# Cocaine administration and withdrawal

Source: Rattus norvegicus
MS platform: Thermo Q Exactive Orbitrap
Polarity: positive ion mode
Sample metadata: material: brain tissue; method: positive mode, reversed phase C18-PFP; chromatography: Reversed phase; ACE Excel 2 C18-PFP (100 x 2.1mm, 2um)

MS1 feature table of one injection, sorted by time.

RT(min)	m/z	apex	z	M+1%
6.24	288.2	8.4e4	-	-
6.24	254.8	6.8e4	-	-
6.24	593.5	3.4e4	-	-
6.24	237.1	3.2e4	-	-
6.24	332.1	2.9e4	-	-
6.24	864.8	2.7e4	-	-
6.24	605.4	2.6e4	-	-
6.24	241.0	2.6e4	-	-
6.24	290.0	2.6e4	-	-
6.25	155.1	1.2e5	-	-
6.25	141.2	8.7e4	-	-
6.25	700.3	6.0e4	1	48
6.25	267.0	4.2e4	-	-
6.25	311.1	3.4e4	-	-
6.25	253.0	3.4e4	-	-
6.25	592.5	3.3e4	-	-
6.25	266.0	3.2e4	-	-
6.25	269.9	3.1e4	-	-
6.25	231.1	3.1e4	-	-
6.25	252.1	2.9e4	-	-
6.25	322.9	2.8e4	-	-
6.25	233.1	2.6e4	-	-
6.25	248.1	2.6e4	-	-
6.25	219.0	3.3e4	-	-
6.25	298.8	3.3e4	-	-
6.26	212.0	8.6e4	-	-
6.26	318.8	3.4e4	-	-
6.26	291.0	2.9e4	-	-
6.26	318.0	2.7e4	-	-
6.27	208.8	1.2e5	-	-
6.27	105.1	6.3e4	-	-
6.27	260.9	4.4e4	-	-
6.27	320.7	4.2e4	-	-
6.27	286.2	4.2e4	-	-
6.27	279.0	3.8e4	-	-
6.27	277.0	3.6e4	-	-
6.27	332.8	3.2e4	-	-
6.27	325.8	2.8e4	-	-
6.27	334.7	2.8e4	-	-
6.27	88.2	2.7e4	-	-
6.27	172.2	9.4e4	-	-
6.28	220.1	4.8e4	-	-
6.28	202.0	4.5e4	-	-
6.28	216.2	3.7e4	-	-
6.28	303.9	3.1e4	-	-
6.28	306.0	2.9e4	-	-
6.28	524.3	2.8e4	1	49
6.29	307.9	2.8e4	-	-
6.30	297.0	3.7e4	-	-
6.30	286.6	3.1e4	-	-
6.30	302.8	3.0e4	-	-
6.30	221.1	3.0e4	-	-
6.30	204.1	6.1e4	-	-
6.30	281.0	4.0e4	-	-
6.30	309.8	3.4e4	-	-
6.30	239.1	3.0e4	-	-
6.30	236.1	2.9e4	-	-
6.30	311.9	2.8e4	-	-
6.30	84.2	2.8e4	-	-
6.30	301.8	2.7e4	-	-
6.31	128.2	3.2e4	-	-
6.31	301.0	2.9e4	-	-
6.31	262.1	2.7e4	-	-
6.32	295.0	9.2e4	-	-
6.32	224.0	5.8e4	-	-
6.32	297.8	3.3e4	-	-
6.32	293.9	3.2e4	-	-
6.32	280.0	3.0e4	-	-
6.32	260.0	2.9e4	-	-
6.32	310.8	2.9e4	-	-
6.32	246.1	2.8e4	-	-
6.32	340.2	2.8e4	-	-
6.32	295.8	5.7e4	-	-
6.32	123.2	3.6e4	-	-
6.33	193.3	6.7e4	-	-
6.33	308.8	3.5e4	-	-
6.33	225.0	2.8e4	-	-
6.39	210.9	5.6e4	-	-
6.55	95.7	6.6e4	-	-
6.75	96.3	3.6e4	-	-
